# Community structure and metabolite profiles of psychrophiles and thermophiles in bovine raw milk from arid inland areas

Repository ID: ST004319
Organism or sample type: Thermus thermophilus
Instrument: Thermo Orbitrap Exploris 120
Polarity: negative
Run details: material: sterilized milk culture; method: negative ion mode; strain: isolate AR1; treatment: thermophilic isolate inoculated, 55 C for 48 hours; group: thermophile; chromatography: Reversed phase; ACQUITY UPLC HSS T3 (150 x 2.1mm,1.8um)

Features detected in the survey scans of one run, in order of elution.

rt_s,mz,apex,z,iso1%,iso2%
52,186.1139,6.0e4,-,-,-
52,219.0759,5.7e4,-,-,-
52,192.0413,5.0e4,-,-,-
52,128.9917,4.1e4,-,-,-
52,270.0573,2.9e4,-,-,-
52,253.0934,2.6e4,-,-,-
52,246.1110,2.3e4,-,-,-
52,191.0448,1.8e4,-,-,-
52,201.1133,1.7e4,-,-,-
52,243.0626,1.5e4,-,-,-
52,300.1823,1.4e4,-,-,-
52,172.0984,1.4e4,-,-,-
52,115.0404,1.3e5,-,-,-
52,154.9913,6.5e4,-,-,-
52,134.0475,5.6e4,-,-,-
52,219.0517,3.2e4,-,-,-
52,466.0293,2.8e4,-,-,-
52,275.0783,2.7e4,-,-,-
52,130.9989,2.5e4,-,-,-
52,532.9066,2.0e4,-,-,-
52,191.0353,1.7e4,-,-,-
52,694.8644,1.6e4,-,-,-
52,464.9187,1.6e4,-,-,-
52,491.9044,1.5e4,-,-,-
52,504.9112,1.5e4,-,-,-
52,153.9949,1.5e4,-,-,-
52,199.0976,1.5e4,-,-,-
52,163.0405,1.4e4,-,-,-
53,130.0876,5.9e4,-,-,-
53,292.0393,4.2e4,-,-,-
53,210.9775,3.7e4,-,-,-
53,432.8951,2.2e4,-,-,-
53,808.7952,2.1e4,-,-,-
53,131.0717,1.8e4,-,-,-
53,800.8281,1.6e4,-,-,-
53,914.7584,1.5e4,-,-,-
53,185.1185,1.3e4,-,-,-
53,848.7871,1.3e4,-,-,-
53,422.9130,1.3e5,1,9,-
53,218.9503,6.8e4,-,-,-
53,568.8707,5.0e4,-,-,-
53,452.9236,3.9e4,-,-,-
53,810.8107,1.9e4,-,-,-
53,126.9963,1.7e4,-,-,-
53,190.9554,1.5e4,-,-,-
53,876.7814,1.5e4,-,-,-
53,166.0513,1.3e4,-,-,-
53,288.9537,1.0e5,1,7,-
53,424.9290,6.6e4,-,-,-
53,598.8813,3.4e4,-,-,-
53,492.9171,3.3e4,-,-,-
53,500.8828,3.1e4,-,-,-
53,636.8582,2.8e4,-,-,-
53,144.9238,2.7e4,-,-,-
53,704.8453,2.6e4,-,-,-
53,740.8067,2.6e4,1,39,-
53,742.8231,2.2e4,-,-,-
53,164.0356,2.0e4,-,-,-
53,499.8750,1.5e4,-,-,-
53,138.0563,1.5e4,-,-,-
53,838.8056,1.4e4,-,-,-
53,283.0388,1.4e4,-,-,-
54,100.9339,1.1e5,-,-,-
54,356.9411,9.0e4,-,-,-
54,394.9181,8.8e4,1,7,-
54,286.9379,8.7e4,-,-,-
54,384.9361,6.2e4,-,-,-
54,562.8720,1.8e4,-,-,-
54,582.8676,1.6e4,-,-,-
54,101.9341,1.5e4,-,-,-
54,571.8443,1.4e4,-,-,-
54,606.8480,1.4e4,-,-,-
54,616.8606,1.3e4,-,-,-
54,563.8789,1.2e4,-,-,-
54,248.9610,1.6e5,-,-,-
54,490.9008,1.3e5,-,-,-
54,354.9253,1.3e5,-,-,-
54,180.9734,1.1e5,-,-,-
54,634.8428,3.2e4,1,39,-
54,552.8560,1.7e4,-,-,-
54,551.8489,1.7e4,-,-,-
54,604.8304,1.6e4,-,-,-
54,620.8451,1.4e4,-,-,-
54,615.8549,1.3e4,-,-,-
54,316.9486,1.2e5,1,8,-
54,462.9058,8.5e4,-,-,-
54,530.8936,6.7e4,-,-,-
54,220.9661,4.7e4,-,-,-
54,626.8765,3.5e4,-,-,-
54,702.8305,3.0e4,1,25,-
54,672.8177,2.6e4,1,38,-
54,770.8181,2.3e4,-,-,-
54,241.0835,2.0e4,-,-,-
54,287.0891,1.8e4,-,-,-
54,666.8685,1.8e4,-,-,-
54,600.8485,1.8e4,-,-,-
54,130.9445,1.8e4,-,-,-
54,548.8755,1.7e4,-,-,-
54,581.8604,1.6e4,-,-,-
55,558.8886,7.0e4,-,-,-
